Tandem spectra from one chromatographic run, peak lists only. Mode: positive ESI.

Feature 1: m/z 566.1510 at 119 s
299.092 ... 100 / 284.068 ... 83 / 327.086 ... 38
267.065 ... 25 / 173.024 ... 11 / 239.071 ... 9
271.097 ... 9 / 167.070 ... 9 / 310.106 ... 5
284.102 ... 5

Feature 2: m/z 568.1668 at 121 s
341.102 ... 100 / 323.091 ... 60 / 167.070 ... 48
340.118 ... 39 / 313.107 ... 32 / 263.070 ... 29
281.081 ... 27 / 309.075 ... 23 / 175.039 ... 15
326.078 ... 15

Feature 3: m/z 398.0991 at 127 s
190.050 ... 100 / 216.030 ... 34 / 164.034 ... 21
218.045 ... 19 / 165.042 ... 17 / 188.035 ... 15
289.062 ... 9 / 293.057 ... 7 / 325.079 ... 6
353.078 ... 6

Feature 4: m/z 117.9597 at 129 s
58.065 ... 100 / 59.073 ... 66 / 76.933 ... 7
94.943 ... 4 / 59.930 ... 3

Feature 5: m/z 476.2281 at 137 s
269.119 ... 100 / 314.177 ... 97 / 476.231 ... 48
107.050 ... 29 / 271.134 ... 16 / 175.076 ... 14
237.093 ... 13 / 121.065 ... 10 / 137.060 ... 9
269.149 ... 6

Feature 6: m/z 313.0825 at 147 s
212.072 ... 100 / 257.094 ... 75 / 239.083 ... 47
240.067 ... 40 / 285.089 ... 24 / 313.084 ... 21
213.056 ... 16 / 229.099 ... 15 / 267.078 ... 14
268.061 ... 11

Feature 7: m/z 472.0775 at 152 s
163.039 ... 100 / 275.972 ... 47 / 398.077 ... 45
426.073 ... 37 / 416.088 ... 37 / 148.039 ... 33
149.047 ... 29 / 399.062 ... 22 / 370.082 ... 21
454.067 ... 19

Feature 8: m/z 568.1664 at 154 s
341.102 ... 100 / 323.092 ... 66 / 313.108 ... 36
340.118 ... 35 / 263.070 ... 25 / 309.076 ... 23
167.070 ... 23 / 281.081 ... 23 / 358.129 ... 14
308.068 ... 13

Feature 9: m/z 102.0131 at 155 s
56.965 ... 100 / 79.018 ... 4

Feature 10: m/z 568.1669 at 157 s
341.102 ... 100 / 323.091 ... 64 / 313.107 ... 28
340.118 ... 28 / 309.075 ... 24 / 263.070 ... 24
281.081 ... 23 / 167.070 ... 21 / 326.078 ... 13
235.075 ... 10

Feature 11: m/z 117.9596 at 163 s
58.065 ... 100 / 59.073 ... 67 / 76.933 ... 7
94.943 ... 3 / 59.930 ... 3

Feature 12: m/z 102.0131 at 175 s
56.965 ... 100 / 79.018 ... 4

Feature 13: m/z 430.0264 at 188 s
107.049 ... 100 / 108.052 ... 64 / 245.031 ... 41
244.027 ... 32 / 148.075 ... 19 / 149.079 ... 17
220.029 ... 13 / 147.044 ... 11 / 164.070 ... 11
229.035 ... 9

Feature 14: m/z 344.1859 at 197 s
137.060 ... 100 / 175.076 ... 66 / 143.050 ... 40
151.076 ... 36 / 344.187 ... 13 / 267.104 ... 11
299.130 ... 10 / 193.110 ... 8 / 70.065 ... 7
177.092 ... 7

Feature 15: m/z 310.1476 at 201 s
146.027 ... 100 / 147.030 ... 53 / 100.021 ... 34
237.066 ... 11 / 265.060 ... 10 / 105.000 ... 8
101.025 ... 6 / 255.076 ... 5 / 86.990 ... 5
58.995 ... 4

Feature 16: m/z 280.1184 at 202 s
177.056 ... 100 / 145.029 ... 82 / 200.919 ... 20
220.062 ... 17 / 182.909 ... 15 / 117.034 ... 14
84.960 ... 12 / 176.035 ... 9 / 219.059 ... 7
130.050 ... 7

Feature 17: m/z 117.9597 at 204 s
58.065 ... 100 / 59.073 ... 65 / 76.933 ... 6
94.943 ... 3 / 59.930 ... 3

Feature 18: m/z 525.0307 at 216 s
404.047 ... 100 / 422.058 ... 64 / 342.100 ... 16
324.090 ... 8 / 340.086 ... 6 / 338.810 ... 4
322.193 ... 3 / 182.175 ... 3

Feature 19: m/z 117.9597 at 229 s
58.065 ... 100 / 59.073 ... 66 / 76.933 ... 4
94.943 ... 3 / 59.930 ... 2

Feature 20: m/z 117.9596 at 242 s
58.065 ... 100 / 59.073 ... 64 / 76.933 ... 4
94.943 ... 2

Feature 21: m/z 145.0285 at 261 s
62.929 ... 100 / 78.997 ... 86 / 97.007 ... 70
122.019 ... 70 / 104.008 ... 23 / 103.955 ... 16
55.934 ... 11 / 84.959 ... 11 / 60.986 ... 11
121.966 ... 10

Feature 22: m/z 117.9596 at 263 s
58.065 ... 100 / 59.073 ... 65 / 76.933 ... 4
94.943 ... 2

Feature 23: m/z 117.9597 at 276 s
58.065 ... 100 / 59.073 ... 67 / 76.933 ... 6
94.943 ... 3 / 59.930 ... 3

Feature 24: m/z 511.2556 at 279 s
146.061 ... 100 / 86.097 ... 22 / 217.099 ... 19
189.104 ... 11 / 118.066 ... 10 / 136.077 ... 9
182.081 ... 7 / 120.081 ... 7 / 157.134 ... 6
165.055 ... 5

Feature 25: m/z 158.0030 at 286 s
78.997 ... 100 / 97.007 ... 79 / 106.991 ... 24
74.937 ... 17 / 75.935 ... 14 / 92.948 ... 12
93.945 ... 9 / 60.986 ... 8 / 125.002 ... 6
58.065 ... 5

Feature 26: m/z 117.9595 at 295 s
58.065 ... 100 / 59.073 ... 65 / 76.933 ... 5
94.944 ... 3 / 59.930 ... 2

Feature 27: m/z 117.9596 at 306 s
58.065 ... 100 / 59.073 ... 65 / 76.933 ... 5
59.930 ... 2

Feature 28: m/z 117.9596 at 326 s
58.065 ... 100 / 59.073 ... 65 / 76.933 ... 4
94.943 ... 2

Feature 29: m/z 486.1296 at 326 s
441.097 ... 100 / 429.099 ... 33 / 486.133 ... 25
440.089 ... 20 / 428.088 ... 13 / 457.089 ... 12
307.073 ... 11 / 458.102 ... 10 / 249.155 ... 6
344.007 ... 6

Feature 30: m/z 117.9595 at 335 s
58.065 ... 100 / 59.073 ... 67 / 76.933 ... 4
94.944 ... 3 / 59.930 ... 2

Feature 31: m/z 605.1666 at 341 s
605.167 ... 100 / 577.136 ... 45 / 533.144 ... 21
559.124 ... 3 / 584.810 ... 2

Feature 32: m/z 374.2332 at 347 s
151.076 ... 100 / 165.092 ... 57 / 163.076 ... 45
137.060 ... 26 / 177.092 ... 23 / 255.140 ... 16
191.108 ... 16 / 283.135 ... 13 / 145.065 ... 10
286.122 ... 9

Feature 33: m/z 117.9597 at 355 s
58.065 ... 100 / 59.073 ... 65 / 76.933 ... 4
94.943 ... 2

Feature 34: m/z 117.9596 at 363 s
58.065 ... 100 / 59.073 ... 63 / 76.933 ... 4
94.943 ... 2

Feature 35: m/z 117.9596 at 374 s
58.065 ... 100 / 59.073 ... 67 / 76.933 ... 4
94.944 ... 2

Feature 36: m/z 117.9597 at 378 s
58.065 ... 100 / 59.073 ... 66 / 76.933 ... 5
94.943 ... 2

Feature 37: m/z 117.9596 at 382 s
58.065 ... 100 / 59.073 ... 65 / 76.933 ... 3
94.943 ... 2

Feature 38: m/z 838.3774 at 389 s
146.060 ... 100 / 147.063 ... 25 / 259.145 ... 20
359.142 ... 18 / 185.092 ... 17 / 358.139 ... 16
340.128 ... 16 / 351.132 ... 13 / 357.368 ... 13
303.078 ... 12

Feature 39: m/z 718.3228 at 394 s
120.082 ... 100 / 146.062 ... 57 / 390.188 ... 56
217.137 ... 29 / 346.197 ... 28 / 502.205 ... 16
309.129 ... 15 / 137.073 ... 13 / 172.115 ... 12
243.116 ... 12

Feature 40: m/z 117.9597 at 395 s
58.065 ... 100 / 59.073 ... 67 / 76.933 ... 5
94.943 ... 2

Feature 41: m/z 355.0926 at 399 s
253.061 ... 100 / 309.051 ... 19 / 281.056 ... 14
135.044 ... 8 / 225.066 ... 7 / 254.069 ... 6
237.066 ... 5

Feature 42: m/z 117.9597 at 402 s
58.065 ... 100 / 59.073 ... 66 / 76.933 ... 4
94.944 ... 2

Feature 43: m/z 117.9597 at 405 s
58.065 ... 100 / 59.073 ... 65 / 76.933 ... 4
94.943 ... 2 / 59.930 ... 2

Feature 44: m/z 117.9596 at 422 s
58.065 ... 100 / 59.073 ... 65 / 76.933 ... 4
94.944 ... 2

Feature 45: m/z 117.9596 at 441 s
58.065 ... 100 / 59.073 ... 69 / 76.933 ... 4

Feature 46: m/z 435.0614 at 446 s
221.081 ... 100 / 274.108 ... 25 / 317.126 ... 19
289.131 ... 18 / 302.102 ... 10 / 205.049 ... 7
190.062 ... 7 / 193.086 ... 6 / 272.128 ... 5
222.087 ... 3

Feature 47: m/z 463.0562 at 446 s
221.081 ... 100 / 274.108 ... 30 / 317.126 ... 27
289.131 ... 23 / 302.103 ... 11 / 205.050 ... 8
272.129 ... 6 / 190.062 ... 5 / 236.068 ... 3
194.094 ... 3

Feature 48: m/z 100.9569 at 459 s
59.060 ... 100 / 60.044 ... 12 / 58.028 ... 9
57.063 ... 4

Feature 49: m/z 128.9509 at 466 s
69.044 ... 100 / 69.934 ... 24 / 55.934 ... 19
70.942 ... 8 / 123.966 ... 6 / 105.955 ... 5
55.054 ... 5

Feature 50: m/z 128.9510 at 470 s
69.044 ... 100 / 69.934 ... 27 / 55.934 ... 14
105.955 ... 11 / 70.942 ... 10 / 87.944 ... 7

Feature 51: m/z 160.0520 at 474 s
55.934 ... 100 / 56.935 ... 62 / 72.937 ... 41
90.947 ... 26 / 89.038 ... 21 / 73.937 ... 20
117.033 ... 19 / 76.933 ... 16 / 91.948 ... 14
77.933 ... 14

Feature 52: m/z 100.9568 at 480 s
59.060 ... 100 / 60.044 ... 14 / 58.029 ... 9

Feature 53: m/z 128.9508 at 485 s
69.044 ... 100 / 69.934 ... 22 / 55.934 ... 20
70.942 ... 10 / 105.955 ... 6

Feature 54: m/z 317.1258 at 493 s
221.081 ... 100 / 190.063 ... 34 / 193.086 ... 28
274.108 ... 22 / 177.055 ... 13 / 206.058 ... 13
205.050 ... 12 / 162.068 ... 7 / 191.034 ... 7
178.063 ... 5

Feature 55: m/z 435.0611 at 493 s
221.081 ... 100 / 274.108 ... 26 / 289.131 ... 19
317.126 ... 18 / 302.103 ... 10 / 205.050 ... 8
190.063 ... 7 / 193.086 ... 6 / 272.129 ... 4
222.088 ... 3

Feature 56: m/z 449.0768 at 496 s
221.081 ... 100 / 190.062 ... 13 / 193.086 ... 11
237.076 ... 10 / 274.108 ... 10 / 317.127 ... 10
289.131 ... 9 / 252.100 ... 7 / 206.058 ... 4
302.101 ... 4

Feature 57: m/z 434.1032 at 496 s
221.081 ... 100 / 190.062 ... 19 / 193.086 ... 13
222.085 ... 8 / 214.029 ... 5 / 206.057 ... 5
275.112 ... 4 / 186.034 ... 3 / 178.063 ... 3
318.131 ... 2

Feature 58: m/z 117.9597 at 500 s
58.065 ... 100 / 59.073 ... 65 / 76.933 ... 4
94.943 ... 2

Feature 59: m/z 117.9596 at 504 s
58.065 ... 100 / 59.073 ... 65 / 76.933 ... 4
59.930 ... 2

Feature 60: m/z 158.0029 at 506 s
78.997 ... 100 / 97.007 ... 70 / 74.937 ... 31
106.992 ... 28 / 75.935 ... 22 / 92.948 ... 15
93.946 ... 12 / 60.986 ... 11 / 125.002 ... 6
57.070 ... 6

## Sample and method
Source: Piper fimbriulatum
Preparation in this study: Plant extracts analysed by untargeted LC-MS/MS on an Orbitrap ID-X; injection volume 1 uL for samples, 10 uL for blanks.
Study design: Test dataset for a metabolomics workshop on feature-based molecular networking. Extracts of three Piper species were analysed by untargeted LC-MS/MS with blanks and system suitability runs.
Method: Orbitrap ID-X, LC-MS/MS
Title: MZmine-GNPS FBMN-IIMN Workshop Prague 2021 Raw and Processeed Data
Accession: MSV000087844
